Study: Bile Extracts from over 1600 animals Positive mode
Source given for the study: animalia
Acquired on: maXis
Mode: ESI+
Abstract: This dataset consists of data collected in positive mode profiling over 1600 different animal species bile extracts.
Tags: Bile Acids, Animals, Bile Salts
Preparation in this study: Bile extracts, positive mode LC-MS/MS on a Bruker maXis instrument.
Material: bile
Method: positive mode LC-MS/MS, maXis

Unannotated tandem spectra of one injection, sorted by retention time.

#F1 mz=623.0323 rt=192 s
289.9418   695
331.9527   1362
351.9596   1241
393.9686   2386
413.9781   1608
415.9726   1181
455.9897   1744
457.9876   645
475.9913   2251
477.9910   3896
540.0055   9999
541.0084   1271
558.0153   3415
623.0295   8870

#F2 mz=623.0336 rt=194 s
289.9424   705
331.9567   1314
351.9605   826
393.9695   2118
413.9765   1530
415.9700   1447
455.9867   2038
457.9835   707
475.9917   2310
477.9883   4187
540.0063   9999
541.0110   1421
558.0181   3594
623.0326   9574

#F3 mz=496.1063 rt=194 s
199.9973   1040
228.0999   1139
283.1158   805
422.0345   898
446.0742   3672
447.0740   774
448.0652   805
449.0533   2458
464.0767   9999
465.0854   2619
466.0665   1220
467.0796   1059
482.0980   1362
488.1054   805

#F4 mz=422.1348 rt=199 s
200.0706   2680
210.1037   775
227.1195   5361
251.1089   665
252.1046   1179
253.1107   1069
253.1339   836
254.1118   1091
255.1100   2275
269.1317   2990
280.0999   1130
297.1243   9999
298.1271   2734
313.1967   770

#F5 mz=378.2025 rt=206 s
113.0736   584
114.0582   1699
120.0860   9999
121.0875   954
144.1144   584
158.1014   704
166.0916   4323
184.0708   835
227.0689   757
248.9879   638
264.1227   650
265.1618   1091
266.9987   757
337.1555   715

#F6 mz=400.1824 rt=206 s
140.0740   411
154.0525   2671
188.0708   548
207.1119   2412
235.1066   614
253.0486   374
253.1163   9999
254.1202   1543
400.1858   4231

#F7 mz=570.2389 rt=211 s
184.0740   1230
195.1202   804
229.1500   602
259.0991   548
392.1821   559
493.3133   751
534.2127   559
535.2338   575
550.2094   884
551.2383   687
552.2336   1091
553.2246   698
568.2379   857
570.2367   9999

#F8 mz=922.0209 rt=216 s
104.1089   605
325.2522   565
466.1058   1137
551.0480   597
591.2106   548
858.3851   637
922.0203   9999

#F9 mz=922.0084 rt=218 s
182.1252   554
237.1590   641
301.1495   567
302.1109   493
306.1011   527
480.0833   581
496.0767   527
514.2111   560
521.2291   567
552.2690   567
664.2062   479
701.5922   574
789.9952   506
922.0133   9999

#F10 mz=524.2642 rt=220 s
104.1112   1199
147.0832   340
184.0762   9999
185.0771   640
258.1080   464
464.0829   359
506.2567   345
524.2661   1477

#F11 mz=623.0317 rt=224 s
289.9428   721
331.9542   1083
351.9608   869
393.9688   2454
413.9771   1817
415.9695   1466
455.9865   2266
457.9798   696
475.9928   2390
477.9885   3596
540.0058   9999
541.0093   1264
558.0174   3802
623.0323   9199

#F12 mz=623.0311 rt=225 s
289.9430   818
331.9535   1174
351.9599   1140
393.9688   2416
413.9756   1422
415.9719   1432
455.9874   2272
457.9830   724
475.9950   2351
477.9883   4251
540.0060   9999
541.0039   1041
558.0172   3386
623.0322   9715

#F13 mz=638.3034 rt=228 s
126.0266   1777
145.1062   1711
184.0757   1753
199.1527   1421
227.1810   1622
241.1976   1582
250.1167   1979
253.1953   2229
255.2061   1317
379.2974   4492
380.2994   1144
504.3145   9999
505.3191   3235
506.3179   1047

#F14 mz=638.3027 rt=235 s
126.0272   1385
145.1069   1288
159.1213   827
199.1515   820
213.1657   982
227.1794   1036
241.1989   1072
250.1123   1335
253.1954   1634
255.2122   854
379.2984   4011
380.2985   1109
504.3133   9999
505.3160   3044

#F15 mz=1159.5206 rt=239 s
464.1681   412
464.2819   9999
465.2875   2732
466.2767   576
482.2926   639
500.3055   596
562.2484   1683
563.2532   568
580.2568   922
643.3059   652

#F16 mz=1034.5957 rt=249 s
337.2520   1306
338.2552   358
462.2657   9999
463.2692   3193
464.2675   1019
480.2762   4643
481.2793   1571
482.2787   479
498.2868   3498
499.2899   1089
500.2882   359
516.2969   1395
517.3014   445
1031.5952   471

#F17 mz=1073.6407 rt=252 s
337.2526   793
462.2655   6108
463.2702   1781
480.2765   3508
481.2794   1119
498.2859   1937
504.3130   9999
505.3163   3288
506.3144   881
516.2993   668
522.3231   5771
523.3265   1930
540.3329   1153
558.3452   1333

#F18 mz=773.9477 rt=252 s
126.0272   399
208.0646   305
319.2439   393
337.2519   2158
338.2510   679
462.2661   9999
463.2694   2895
464.2704   1098
480.2742   5986
481.2813   1897
482.2783   448
498.2897   2468
499.2894   641
516.2949   987

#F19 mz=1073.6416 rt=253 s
337.2509   935
379.2974   550
462.2664   6171
463.2696   1899
480.2769   3464
481.2803   944
498.2870   1553
504.3125   9999
505.3162   3344
506.3128   855
522.3236   5551
523.3252   1665
540.3342   998
558.3444   999

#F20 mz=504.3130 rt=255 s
126.0246   7612
145.1061   7890
159.1217   8749
161.1371   5707
171.1229   5122
185.1354   4978
187.1466   5165
199.1494   9999
201.1656   6157
241.1956   4399
250.1115   5219
253.1977   4419
379.2995   6318
504.3075   5580

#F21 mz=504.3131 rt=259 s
126.0255   4428
159.1207   2096
161.1364   2370
201.1650   3266
208.0666   2737
213.1645   2033
215.1786   3664
216.1861   2380
322.2598   2697
339.2688   2553
340.2711   5102
465.2835   9999
466.2812   5703
504.3124   2832

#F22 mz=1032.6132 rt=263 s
464.2819   9999
465.2852   2815
466.2838   734
482.2919   2496
483.2962   705
500.3031   2766
501.3059   815
502.2989   837

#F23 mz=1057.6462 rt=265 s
379.2991   482
464.2823   1406
465.2871   423
482.2916   311
504.3137   9999
505.3170   3278
506.3158   850
522.3239   5351
523.3278   1670
524.3269   538
540.3350   1893
541.3371   553
558.3442   762

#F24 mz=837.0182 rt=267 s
379.2991   554
504.3129   9999
505.3159   3230
506.3152   887
522.3235   5673
523.3268   1857
524.3253   553
540.3340   2314
541.3362   763
558.3460   911
559.3463   311

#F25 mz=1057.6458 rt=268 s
379.2991   448
464.2829   1817
465.2851   559
482.2912   352
504.3126   9999
505.3171   3132
506.3179   817
522.3231   5688
523.3267   1780
524.3259   547
540.3347   1808
541.3403   563
558.3449   705

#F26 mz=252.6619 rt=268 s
108.0184   1587
126.0267   9999
143.0886   1514
145.1063   1781
147.1216   1916
157.1052   2447
159.1189   1815
171.1192   2239
185.1366   1611
199.1499   1477
211.1491   1095
213.1650   1428
227.1789   1144
239.1848   1355

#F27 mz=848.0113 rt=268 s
379.3021   635
504.3121   9530
505.3154   3103
506.3194   1175
522.3216   4875
523.3281   2127
540.3377   1938
544.3071   1844
558.3469   975
562.3158   3037
563.3151   1024
580.3276   9999
581.3322   3327
582.3343   966

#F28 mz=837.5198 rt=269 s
379.2979   614
504.3130   9999
505.3159   3425
506.3141   1022
522.3231   6576
523.3267   2186
524.3254   698
540.3340   2127
541.3381   746
558.3455   911

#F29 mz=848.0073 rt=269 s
504.3138   9999
505.3192   2744
506.3141   905
522.3239   5703
523.3290   1836
526.2939   722
540.3343   1821
544.3052   1332
558.3388   734
562.3185   2995
563.3201   807
580.3273   9579
581.3301   2964
582.3278   1117

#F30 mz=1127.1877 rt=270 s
504.3149   6010
505.3179   2230
522.3240   7519
523.3275   2492
540.3350   5600
541.3388   1999
558.3444   3772
559.3515   1344
562.3227   999
580.3279   9999
581.3311   3364
582.3235   881
1115.6926   1427
1116.6995   1082

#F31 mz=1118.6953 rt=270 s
379.2986   422
504.3133   9999
505.3164   3652
506.3138   1059
522.3235   7455
523.3270   2724
524.3250   824
540.3337   2729
541.3379   995
542.3358   304
558.3446   1185
559.3489   438
1115.6897   423
1116.6942   322

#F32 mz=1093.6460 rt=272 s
379.2974   522
504.3125   9999
505.3174   3513
506.3140   1008
518.2922   2424
519.2963   837
522.3241   6152
523.3265   2090
524.3231   583
536.3030   1516
537.3041   572
540.3333   1575
541.3386   503
558.3453   587

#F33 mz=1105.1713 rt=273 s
504.3124   7070
505.3168   2600
506.3152   737
518.2926   1065
522.3250   9999
523.3281   3435
524.3251   1035
536.3027   2106
537.3060   864
540.3345   6205
541.3353   1958
542.3376   657
558.3453   3881
559.3477   1245

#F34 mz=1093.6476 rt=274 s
379.3006   618
504.3129   9999
505.3169   3186
506.3145   982
518.2932   2425
519.2961   739
522.3234   6122
523.3279   1748
524.3260   554
536.3029   1431
537.3095   467
540.3334   1559
541.3385   487
558.3446   487

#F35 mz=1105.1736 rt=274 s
504.3137   7421
505.3161   2673
506.3139   614
518.2939   935
522.3237   9999
523.3269   3344
524.3245   1021
536.3008   1916
537.3055   667
540.3334   5859
541.3376   1938
542.3364   729
558.3444   3557
559.3469   1289

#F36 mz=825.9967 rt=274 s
379.2997   597
504.3133   9999
505.3165   3037
506.3152   970
518.2928   2186
519.2932   751
522.3233   5786
523.3267   2106
524.3290   621
536.3028   1219
537.3073   386
540.3349   1470
541.3362   485
558.3461   625

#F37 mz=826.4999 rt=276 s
379.2984   637
502.2958   450
504.3139   9999
505.3168   3466
506.3161   922
518.2928   2197
519.2972   753
522.3240   6489
523.3265   2085
524.3224   571
536.2998   1063
540.3353   1368
541.3372   467
558.3447   589

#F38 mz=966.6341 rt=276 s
379.2922   1271
380.3116   335
504.3139   9999
505.2324   315
505.3167   3576
506.3145   933
522.3240   4736
523.3303   1465
524.3274   584
540.3331   938

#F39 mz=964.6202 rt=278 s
379.2957   700
504.3128   9999
505.3163   3237
506.3177   1008
522.3228   5019
523.3298   2008
524.3273   477
540.3344   865

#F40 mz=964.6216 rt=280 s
379.2924   760
380.2966   356
504.3143   9999
505.3179   2964
506.3151   1082
507.3139   356
522.3251   4841
523.3276   1360
524.3268   330
540.3307   510

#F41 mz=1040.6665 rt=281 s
429.2949   594
430.2992   507
504.3112   7514
505.3190   2551
506.3174   1274
522.3231   9999
523.3272   3928
524.3162   1150
540.3359   4519
541.3348   1444
542.3290   700
558.2670   385
558.3472   3291
559.3401   887

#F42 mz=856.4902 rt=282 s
379.3018   704
504.3130   9999
505.3162   2663
506.3184   1131
522.3225   5371
523.3231   1726
540.3318   1157
544.3088   876
562.3159   1411
580.3289   5410
581.3290   1260
596.2952   1695
597.2924   776
598.2991   845

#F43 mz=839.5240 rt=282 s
379.2990   632
504.3128   9999
505.3169   3264
506.3159   976
522.3233   7280
523.3272   2457
524.3257   768
540.3340   1985
541.3369   623
558.3436   666

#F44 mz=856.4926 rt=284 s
379.2940   1052
504.3139   9999
505.3181   2624
506.3052   1056
522.3270   4902
523.3319   1974
540.3375   1219
542.2635   619
544.3095   826
562.3120   1230
563.3223   629
580.3302   5107
581.3273   1655
596.2950   2268

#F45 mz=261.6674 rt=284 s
108.0182   1023
126.0271   9999
135.1227   1344
145.1046   3398
159.1196   1994
171.1162   2143
187.1543   1213
199.1521   1745
200.1552   1109
211.1492   1064
213.1626   1864
227.1832   3315
253.1953   3342
254.2040   2016

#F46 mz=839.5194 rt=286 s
379.2978   652
504.3125   9999
505.3160   3315
506.3152   1044
522.3229   8310
523.3266   2756
524.3235   900
540.3329   1946
541.3360   688
558.3447   681

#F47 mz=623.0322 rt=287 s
289.9436   672
331.9540   1150
351.9597   901
393.9696   2020
413.9796   1258
415.9717   1240
455.9867   1869
457.9820   574
475.9941   2295
477.9894   3944
540.0055   9676
541.0052   1132
558.0167   3126
623.0318   9999

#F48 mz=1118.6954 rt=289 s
379.2996   482
504.3128   9999
505.3169   3564
506.3145   1151
522.3236   9379
523.3270   3508
524.3247   1081
540.3334   2654
541.3373   953
542.3329   311
558.3460   1044
559.3470   371
580.3270   326
1115.6898   381

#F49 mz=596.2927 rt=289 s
183.1212   152
184.0732   324
393.2453   217
514.3893   194
515.3565   159
519.2892   173
526.2997   179
542.2708   362
560.2499   207
560.2860   283
578.2717   1074
579.2806   294
580.2899   239
596.2939   9999

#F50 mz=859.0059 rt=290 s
379.3061   765
504.3121   4450
505.3152   2084
522.3261   3786
523.3290   1341
540.3408   792
544.3101   1211
562.3166   2920
563.3223   1011
580.2327   673
580.3279   9999
581.3298   3103
582.3198   1368
596.3018   969

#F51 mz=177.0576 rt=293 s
121.0334   3991
149.0271   9999
150.0302   1489

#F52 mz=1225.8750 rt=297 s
355.2617   4526
356.2658   1161
373.2726   9999
374.2754   2632
375.2798   350
391.2832   922
799.5724   976
800.5787   500
817.5821   3347
818.5861   1836
819.5909   533

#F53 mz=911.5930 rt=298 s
351.3034   3979
352.3075   1141
355.2622   5190
356.2655   1350
369.3142   3913
370.3170   970
373.2725   4843
374.2754   1267
387.3246   3784
388.3283   1047
449.2701   9999
450.2744   2929
467.2811   8041
468.2842   2295

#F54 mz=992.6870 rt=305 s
381.3145   329
459.3434   300
504.3136   1695
505.3171   558
506.3284   9999
507.3320   3327
508.3306   994
522.3231   511
524.3369   656

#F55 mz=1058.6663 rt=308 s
506.3286   9999
507.3317   3176
508.3302   846
524.3392   1182
525.3419   405
542.3496   1290
543.3532   419

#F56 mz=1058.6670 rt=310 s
506.3277   9999
507.3320   3205
508.3300   864
524.3381   1099
525.3400   368
542.3486   1088
543.3521   397

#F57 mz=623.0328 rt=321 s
289.9457   753
331.9529   1085
351.9604   892
393.9701   1968
413.9754   1406
415.9720   1253
455.9871   2058
457.9825   726
475.9940   2307
477.9889   3949
540.0056   9999
541.0112   1095
558.0174   3506
623.0311   9413

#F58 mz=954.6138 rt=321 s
184.0715   835
492.3051   765
506.2332   406
506.3245   3335
507.3334   2090
508.3270   483
528.3083   3628
529.3177   1852
546.3191   4545
547.3267   1390
548.3262   712
564.3336   9999
565.3340   2807
566.3369   1018

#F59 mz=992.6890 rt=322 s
506.3285   9999
507.3311   3195
508.3298   919
524.3387   979
542.3491   1023
543.3525   306

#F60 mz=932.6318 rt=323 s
104.1131   1437
184.0774   3742
381.3182   558
450.2887   452
468.3078   9999
469.3083   1893
480.3087   456
506.3296   8407
507.3329   2656
508.3317   987
516.3120   432
518.3187   358
524.3342   569
542.3480   419

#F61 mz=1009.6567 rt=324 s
104.1124   677
184.0759   1809
450.2960   512
468.3064   9999
469.3111   2444
470.3165   406
504.3134   388
506.3276   1721
507.3295   616
528.3100   482
546.3237   599
564.3318   1553

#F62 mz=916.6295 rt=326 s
104.1128   954
184.0762   2922
413.3070   302
450.2978   531
468.3059   9999
469.3113   2390
470.3108   350
471.3079   460

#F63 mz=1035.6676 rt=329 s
104.1133   784
184.0762   9999
185.0791   564
492.3076   329
494.3212   6742
495.3267   1899
500.3112   366
518.3225   7284
519.3253   2092
520.3284   396

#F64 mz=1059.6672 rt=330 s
104.1128   812
184.0760   2130
500.3092   374
518.3217   9999
519.3251   2951
520.3267   502
542.3220   1709
543.3280   515

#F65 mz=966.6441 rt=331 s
104.1127   1400
184.0766   4277
185.0822   325
500.3058   699
516.3026   806
518.3229   9999
519.3265   2323
520.3271   305
542.3203   454
543.3252   334

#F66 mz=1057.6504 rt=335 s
104.1127   2076
184.0757   3576
457.2317   850
476.3050   388
494.3226   9999
495.3246   2832
496.3255   597
506.3268   481
516.3064   4943
517.3107   1438
518.3228   5737
519.3269   1499
542.3164   1330
543.3268   565

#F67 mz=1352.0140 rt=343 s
397.3078   2651
398.3114   771
415.3183   9999
416.3216   2961
417.3252   468
433.3292   363
883.6649   802
884.6682   490
901.6755   2673
902.6789   1597
903.6815   493

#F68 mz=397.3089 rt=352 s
107.0921   4221
145.1062   5200
147.1187   4868
157.1058   2990
159.1186   4233
161.1326   2776
173.1361   2556
184.0718   4523
187.1519   2461
213.1666   5331
227.1800   2580
255.2121   2746
289.2158   2871
397.3070   9999

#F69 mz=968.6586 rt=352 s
104.1130   2021
184.0768   845
459.2465   2873
460.2524   780
496.3350   457
518.3198   9999
519.3237   2651
520.3348   1294

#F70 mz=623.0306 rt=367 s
184.0757   9593
204.9754   694
331.9537   1087
351.9564   881
393.9722   2120
413.9797   1607
415.9752   1509
455.9894   1684
475.9920   2426
477.9899   4529
540.0079   9999
541.0067   1220
558.0204   3273
623.0316   9442

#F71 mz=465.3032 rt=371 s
107.0897   2281
109.1096   2257
135.1210   2236
147.1190   2286
159.1184   2191
161.1346   2425
175.1536   4304
184.0754   9999
201.1668   2788
215.1821   4653
243.2168   2624
292.3048   2463
367.3400   3088
465.3015   3862

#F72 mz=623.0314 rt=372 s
184.0753   4728
289.9407   751
331.9540   1023
351.9638   848
393.9699   2265
413.9777   1404
415.9712   1014
455.9904   1744
475.9885   1781
477.9874   3748
540.0059   9999
541.0077   1497
558.0187   3620
623.0338   9792

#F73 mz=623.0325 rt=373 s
184.0761   4633
331.9503   1097
351.9626   936
393.9671   2181
413.9779   1310
415.9737   1563
455.9862   2273
457.9839   795
475.9931   2145
477.9896   3539
540.0063   9605
541.0048   1115
558.0188   3317
623.0341   9999

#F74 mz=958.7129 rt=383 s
104.1119   1146
184.0764   3327
506.3579   558
524.3694   9999
525.3738   2995
526.3783   442

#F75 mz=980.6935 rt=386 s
104.1134   2732
184.0768   1092
487.2789   3396
488.2828   918
518.3096   565
524.3665   443
544.3409   461
546.3496   9999
547.3538   3115
548.3605   584
572.3641   726

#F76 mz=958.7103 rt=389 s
104.1130   1023
184.0762   3100
506.3595   476
522.3538   1306
523.3565   485
524.3689   9999
525.3728   2678
526.3738   466

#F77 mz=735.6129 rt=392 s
184.0770   9491
185.0795   691
215.1817   695
229.1958   783
237.1849   842
243.2142   663
247.2430   1017
263.1995   1047
265.2525   1797
283.2625   1268
301.1386   1052
399.3238   9999
400.3298   3674
457.3289   1039

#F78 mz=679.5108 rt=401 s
184.0758   9599
185.0786   419
349.2340   359
351.2489   9999
352.2544   2317
353.2525   343
499.3326   322

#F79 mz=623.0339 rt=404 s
184.0764   9999
329.9625   586
331.9523   1072
351.9602   611
393.9699   2275
413.9748   1276
415.9729   1518
455.9828   1819
475.9947   2555
477.9879   3655
540.0076   9100
541.0083   1200
558.0155   3331
623.0335   9188

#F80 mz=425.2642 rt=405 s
125.0030   976
142.0690   734
148.0000   589
160.0867   581
175.1437   605
184.0741   9999
185.1327   645
187.0557   621
247.0954   1121
250.9825   556
404.2474   556
422.4364   548
423.2581   629
425.2606   3581

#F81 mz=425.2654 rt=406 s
100.0842   532
103.0586   649
105.0801   753
184.0767   9999
185.0848   822
195.1278   560
259.1290   615
310.3213   574
365.2136   705
372.3403   560
379.2267   594
423.2953   801
423.3273   580
425.2643   3476

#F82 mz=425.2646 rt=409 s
95.0907   279
125.0078   222
148.0071   400
164.0897   231
184.0750   1918
185.0753   344
185.1214   231
207.0648   492
281.1355   287
343.1914   433
365.1916   394
367.1964   287
383.2255   222
425.2644   9999

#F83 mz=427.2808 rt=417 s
106.0412   563
149.0115   391
163.1574   503
169.1009   543
184.0771   4126
195.1181   467
210.1438   604
261.1744   396
273.0302   436
313.2750   528
353.2482   640
377.1570   401
411.2909   710
427.2783   9999

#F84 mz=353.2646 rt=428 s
95.0939   1307
97.0853   630
109.1064   646
121.1104   662
125.0049   646
125.0689   623
142.0850   608
167.0271   746
184.0738   1531
221.1167   2038
222.1250   877
240.2762   592
247.2510   569
353.2661   9999

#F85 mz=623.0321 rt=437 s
291.9395   709
331.9586   1058
351.9613   957
393.9665   1711
413.9769   1310
415.9714   1237
455.9888   1544
475.9951   2234
477.9875   3513
538.2536   1542
540.0068   9423
541.0079   1059
558.0199   3312
623.0322   9999

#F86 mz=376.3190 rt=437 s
103.0587   866
121.0692   9999
122.0701   905
138.0984   512
184.0783   768
256.2662   999
353.1699   311
357.2375   308
358.3486   496
360.3245   302
376.3172   1777

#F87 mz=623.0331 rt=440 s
331.9549   1355
333.9524   800
351.9590   1666
393.9709   2502
413.9792   1333
415.9739   1547
455.9900   1994
475.9951   2134
477.9901   4517
539.9103   738
540.0037   9999
540.9998   1005
558.0175   3771
623.0314   8952

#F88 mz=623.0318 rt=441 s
184.0754   637
331.9525   1311
351.9580   812
393.9693   1668
413.9761   1086
415.9705   1724
455.9887   1922
457.9844   641
475.9937   2366
477.9896   3833
540.0073   9229
541.0094   1483
558.0181   3373
623.0309   9999

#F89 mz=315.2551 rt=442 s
125.0968   324
166.0709   384
184.0392   742
184.0761   9999
185.0793   889
236.1980   507
236.2382   4069
237.2418   916
238.2467   318
264.2684   1255
313.2796   303

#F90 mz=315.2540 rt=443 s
105.0437   385
125.0039   873
135.1219   568
167.1523   572
184.0771   9999
185.0717   1529
236.2377   4336
237.2387   948
264.2320   502
264.2771   1712
265.2438   671
265.2754   432
268.2564   403
295.2444   478

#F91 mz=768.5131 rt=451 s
146.9817   556
184.0765   9999
185.0773   498
583.4278   1125
584.4478   542
585.4464   1478
586.4482   513
707.4227   451
709.4420   600
768.5133   442
